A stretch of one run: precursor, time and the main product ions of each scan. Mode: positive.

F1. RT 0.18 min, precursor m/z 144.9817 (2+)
mass=60.4481; abundance=11
mass=61.8923; abundance=13
mass=61.8956; abundance=13
mass=62.2562; abundance=13
mass=62.9297; abundance=100
mass=78.3653; abundance=20
mass=84.7370; abundance=17
mass=115.5458; abundance=19
mass=121.9661; abundance=91
mass=144.9817; abundance=24

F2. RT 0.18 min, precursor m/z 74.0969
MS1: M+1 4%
mass=51.6078; abundance=2
mass=56.0501; abundance=2
mass=57.0451; abundance=2
mass=57.0705; abundance=2
mass=60.4469; abundance=2
mass=60.7057; abundance=2
mass=61.6265; abundance=3
mass=62.1330; abundance=2
mass=62.2554; abundance=2
mass=74.0970; abundance=100

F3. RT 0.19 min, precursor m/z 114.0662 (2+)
mass=58.6803; abundance=15
mass=60.0615; abundance=14
mass=61.2297; abundance=18
mass=63.1164; abundance=13
mass=64.0933; abundance=14
mass=69.0705; abundance=25
mass=69.9006; abundance=20
mass=84.7351; abundance=19
mass=88.4670; abundance=22
mass=114.0664; abundance=100

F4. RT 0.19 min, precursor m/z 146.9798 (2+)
mass=60.7063; abundance=43
mass=62.2559; abundance=30
mass=63.6704; abundance=27
mass=64.5182; abundance=29
mass=64.9280; abundance=95
mass=69.3285; abundance=27
mass=69.8987; abundance=27
mass=78.3660; abundance=31
mass=88.4651; abundance=40
mass=123.9644; abundance=100

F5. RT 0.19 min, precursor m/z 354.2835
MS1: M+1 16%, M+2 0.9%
mass=59.9357; abundance=46
mass=65.0904; abundance=48
mass=69.9015; abundance=57
mass=103.0755; abundance=90
mass=134.0087; abundance=85
mass=302.9324; abundance=100
mass=347.2505; abundance=49

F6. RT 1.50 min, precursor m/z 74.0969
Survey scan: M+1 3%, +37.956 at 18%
mass=56.0500; abundance=6
mass=59.4284; abundance=5
mass=60.4474; abundance=5
mass=61.2313; abundance=5
mass=62.1356; abundance=5
mass=62.2551; abundance=6
mass=63.1164; abundance=6
mass=64.8028; abundance=5
mass=72.2739; abundance=4
mass=74.0970; abundance=100

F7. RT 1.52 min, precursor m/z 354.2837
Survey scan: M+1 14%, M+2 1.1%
mass=51.9039; abundance=77
mass=56.9884; abundance=74
mass=69.9010; abundance=100
mass=82.9521; abundance=94
mass=87.9444; abundance=93
mass=134.0094; abundance=96
mass=148.1945; abundance=80
mass=284.1520; abundance=83

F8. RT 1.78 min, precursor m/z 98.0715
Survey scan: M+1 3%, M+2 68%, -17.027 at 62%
mass=59.8085; abundance=49
mass=61.4942; abundance=60
mass=62.2582; abundance=58
mass=63.8121; abundance=60
mass=69.9003; abundance=100
mass=78.3645; abundance=85
mass=84.7380; abundance=92
mass=89.7886; abundance=49
mass=96.4652; abundance=56
mass=98.0712; abundance=70

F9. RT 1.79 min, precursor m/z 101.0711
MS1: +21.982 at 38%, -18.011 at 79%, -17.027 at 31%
mass=60.7074; abundance=59
mass=61.4932; abundance=49
mass=62.1631; abundance=65
mass=62.2560; abundance=83
mass=63.3936; abundance=49
mass=69.8976; abundance=61
mass=78.3650; abundance=100
mass=84.7391; abundance=79
mass=88.4643; abundance=54
mass=88.4704; abundance=58

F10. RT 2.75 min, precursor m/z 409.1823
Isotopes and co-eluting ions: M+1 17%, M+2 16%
mass=60.9686; abundance=50
mass=61.8944; abundance=50
mass=65.0872; abundance=42
mass=108.8717; abundance=46
mass=134.0103; abundance=45
mass=172.1155; abundance=52
mass=216.0003; abundance=76
mass=216.0229; abundance=100

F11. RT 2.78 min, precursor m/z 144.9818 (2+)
mass=59.4264; abundance=27
mass=62.2567; abundance=34
mass=62.2981; abundance=31
mass=62.7039; abundance=26
mass=62.9298; abundance=93
mass=69.8993; abundance=37
mass=78.3642; abundance=44
mass=84.7367; abundance=49
mass=88.4656; abundance=28
mass=121.9661; abundance=100

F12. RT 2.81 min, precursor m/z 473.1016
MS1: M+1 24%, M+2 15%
mass=57.0705; abundance=48
mass=59.9907; abundance=24
mass=60.0616; abundance=14
mass=69.9017; abundance=24
mass=116.0528; abundance=36
mass=172.1151; abundance=48
mass=187.1781; abundance=14
mass=302.9761; abundance=24
mass=462.2259; abundance=14
mass=473.1051; abundance=100

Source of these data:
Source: Mus musculus
Instrument: Thermo Q Exactive Orbitrap
Study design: Mouse pups with oxygen-induced retinopathy were given L-serine or vehicle by intraperitoneal injection from postnatal day 12 to 16. Retinas were collected at postnatal day 17 for metabolomics to test how serine supplementation changes retinal metabolism.
Material: retina
Strain: C57BL/6J
Health: oxygen-induced retinopathy
Treatment: vehicle (PBS)
Time: postnatal day 17
Project: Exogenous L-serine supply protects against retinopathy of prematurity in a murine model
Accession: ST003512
